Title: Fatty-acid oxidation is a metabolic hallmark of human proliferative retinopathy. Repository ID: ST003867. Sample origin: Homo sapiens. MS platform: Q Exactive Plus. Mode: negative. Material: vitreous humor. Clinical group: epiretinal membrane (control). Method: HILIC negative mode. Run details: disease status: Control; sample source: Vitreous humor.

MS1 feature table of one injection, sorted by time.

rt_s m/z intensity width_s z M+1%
65 367.265 3.2e5 6 1 30
65 195.051 3.0e5 43 - -
65 317.161 2.8e5 8 - -
65 137.061 1.7e5 8 - -
65 341.074 4.3e5 11 1 20
65 345.156 2.4e5 9 - -
65 199.171 2.1e5 18 - -
65 195.103 1.9e5 8 - -
65 132.115 1.7e5 6 - -
65 333.192 1.5e5 2 - -
65 271.166 7.8e5 8 1 16
65 175.036 3.6e5 11 - -
65 239.092 2.6e5 6 - -
65 129.056 2.1e5 8 - -
65 257.140 1.6e5 2 - -
66 287.114 3.8e5 10 - -
66 511.329 3.2e5 11 - -
66 407.281 4.2e5 8 - -
66 275.150 4.1e5 10 - -
66 129.061 2.7e5 1 - -
66 194.057 4.7e5 65 - -
66 248.174 3.5e5 7 - -
66 331.140 2.4e5 1 - -
66 289.129 1.9e5 7 - -
67 127.001 8.9e5 5 - -
67 364.080 3.8e5 8 - -
67 159.066 1.9e5 9 - -
67 157.051 1.5e5 3 - -
67 97.029 1.8e5 1 - -
67 175.025 1.8e5 10 - -
67 217.108 4.7e5 10 - -
67 395.129 1.9e5 3 - -
67 156.013 1.5e6 25 - -
67 211.084 3.7e5 10 - -
67 368.093 2.9e5 11 - -
68 158.912 2.8e5 37 - -
68 232.979 3.1e5 20 - -
69 123.012 1.5e6 2 - -
69 129.019 3.0e5 2 - -
69 231.088 1.5e5 6 - -
70 83.014 1.5e5 3 - -
70 211.073 1.5e5 1 - -
71 100.934 1.5e6 5 - -
71 129.019 5.6e5 2 - -
71 90.986 1.7e6 11 - -
72 145.014 1.2e6 4 - -
72 115.004 2.1e5 4 - -
72 159.078 1.5e5 2 - -
72 197.068 3.2e5 10 - -
72 130.944 7.9e5 18 - -
72 175.054 1.5e5 18 - -
72 83.014 1.5e5 2 - -
73 175.061 1.9e5 9 - -
73 169.018 2.8e5 62 - -
73 100.934 1.7e6 2 - -
73 453.157 5.0e5 9 - -
73 71.014 2.6e5 4 - -
73 78.967 1.6e5 3 - -
73 119.017 1.2e6 2 - -
73 130.064 6.2e5 4 - -
73 113.036 2.7e5 8 - -
73 83.014 2.0e5 3 - -
73 208.935 1.8e5 9 - -
73 233.924 1.7e5 3 - -
73 152.055 1.6e5 8 - -
74 127.051 1.6e5 6 - -
74 213.075 4.7e5 3 - -
74 132.996 1.8e5 10 - -
74 151.051 1.9e6 10 - -
74 115.004 2.9e5 3 - -
74 77.970 2.5e5 13 - -
74 78.967 1.9e5 2 - -
75 209.074 1.9e5 11 - -
75 71.014 3.0e5 2 - -
75 175.036 3.2e5 4 - -
75 133.051 1.5e5 10 - -
75 115.004 3.0e5 3 - -
75 249.038 2.9e5 25 - -
75 454.161 1.7e5 6 - -
76 145.014 1.7e6 7 - -
76 155.002 5.6e5 97 - -
76 111.009 3.0e5 11 - -
76 101.934 2.7e5 15 - -
76 78.967 1.7e5 1 - -
77 119.017 1.3e6 13 - -
77 181.054 2.1e5 11 - -
77 101.024 1.0e6 3 - -
77 109.996 6.8e5 8 - -
77 83.014 2.4e5 2 - -
77 96.977 1.9e5 8 - -
77 239.023 1.6e5 10 - -
77 85.027 1.4e5 1 - -
78 212.062 3.1e5 12 - -
78 262.231 1.6e5 19 - -
78 71.014 4.9e5 2 - -
78 99.009 4.8e5 12 - -
78 247.041 8.5e5 66 - -
78 173.046 5.4e5 10 1 8
78 175.036 3.2e5 7 - -
78 95.980 2.6e5 15 - -
78 78.967 2.1e5 7 - -
78 84.009 2.1e5 15 - -
78 91.985 1.8e5 7 - -
78 101.024 1.5e6 2 - -
78 205.036 9.5e5 11 - -
78 128.055 6.6e5 9 - -
78 309.171 1.5e5 3 - -
79 365.110 2.3e5 8 - -
79 192.070 2.1e5 12 - -
79 148.989 1.9e5 16 - -
79 100.934 1.8e6 6 - -
79 109.996 7.3e5 2 - -
79 127.002 5.7e5 2 - -
79 173.009 2.5e5 11 - -
80 110.993 4.8e5 12 - -
80 163.007 2.4e5 4 - -
80 163.054 2.1e5 2 - -
80 111.001 1.5e5 11 - -
80 174.041 1.5e5 1 - -
80 135.066 4.8e5 11 - -
80 141.001 1.9e5 5 - -
80 121.051 7.6e5 4 - -
80 83.014 2.8e5 3 - -
80 75.009 7.1e5 11 - -
80 198.966 1.9e5 21 - -
81 245.078 1.7e6 13 - -
81 109.996 7.4e5 2 - -
81 71.014 6.5e5 3 - -
81 308.074 1.9e5 6 - -
81 212.058 1.6e5 8 - -
81 175.036 2.7e5 10 - -
81 283.050 2.0e5 11 - -
81 202.072 1.7e5 7 - -
82 100.934 1.8e6 2 - -
82 221.067 3.4e5 11 - -
82 227.068 3.4e5 7 - -
82 246.081 2.2e5 11 - -
82 145.051 2.1e5 16 - -
82 178.088 2.0e5 15 - -
82 117.001 1.8e5 13 - -
82 115.921 3.3e5 19 - -
82 175.036 3.1e5 6 - -
82 221.085 1.9e5 9 - -
82 121.051 8.7e5 2 - -
82 113.049 1.8e5 9 - -
82 124.012 1.7e5 10 - -
82 340.115 1.5e5 3 - -
82 143.046 1.4e5 3 - -
83 83.014 3.1e5 2 - -
83 207.051 1.8e5 10 - -
83 209.074 1.6e5 2 - -
83 165.077 8.3e5 15 - -
83 103.040 1.5e5 13 - -
83 281.055 4.3e5 12 - -
84 100.934 1.7e6 5 - -
84 121.051 8.7e5 2 - -
84 201.035 5.0e5 15 - -
84 163.068 3.6e5 17 - -
84 225.025 2.4e5 18 - -
84 175.037 2.5e5 2 - -
84 325.115 1.7e5 3 - -
84 287.028 1.5e5 16 - -
85 339.112 8.2e5 19 - -
85 71.014 8.1e5 7 - -
85 176.976 1.6e5 4 - -
85 212.067 7.6e5 26 - -
85 353.128 7.4e5 18 - -
85 371.138 4.8e5 17 - -
85 253.093 1.6e5 5 - -
85 156.013 1.1e6 21 - -
85 321.102 3.0e5 16 - -
85 83.014 3.0e5 3 - -
85 141.001 2.3e5 11 - -
85 129.031 2.0e5 8 - -
86 199.038 1.5e6 15 - -
86 301.006 4.9e5 13 - -
86 267.046 1.8e5 5 - -
86 125.036 3.7e5 21 - -
86 224.027 2.6e5 17 - -
87 121.051 7.9e5 3 - -
87 83.014 2.1e5 2 - -
87 151.040 1.7e5 3 - -
87 315.021 1.6e5 7 - -
87 231.049 1.5e5 8 - -
88 146.966 3.3e5 28 - -
88 163.055 3.2e5 7 1 14
88 163.113 2.5e5 44 - -
88 265.075 3.5e5 13 - -
88 142.066 2.6e5 4 - -
88 185.043 5.8e5 15 - -
89 233.155 7.3e5 7 - -
89 257.078 5.9e5 11 - -
89 163.055 3.5e5 3 - -
89 210.070 2.6e5 14 - -
89 163.007 2.2e5 3 - -
89 76.970 1.1e6 1 - -
89 131.035 7.4e5 12 - -
90 212.085 8.0e5 2 - -
90 121.051 6.3e5 4 - -
90 241.039 6.0e5 19 - -
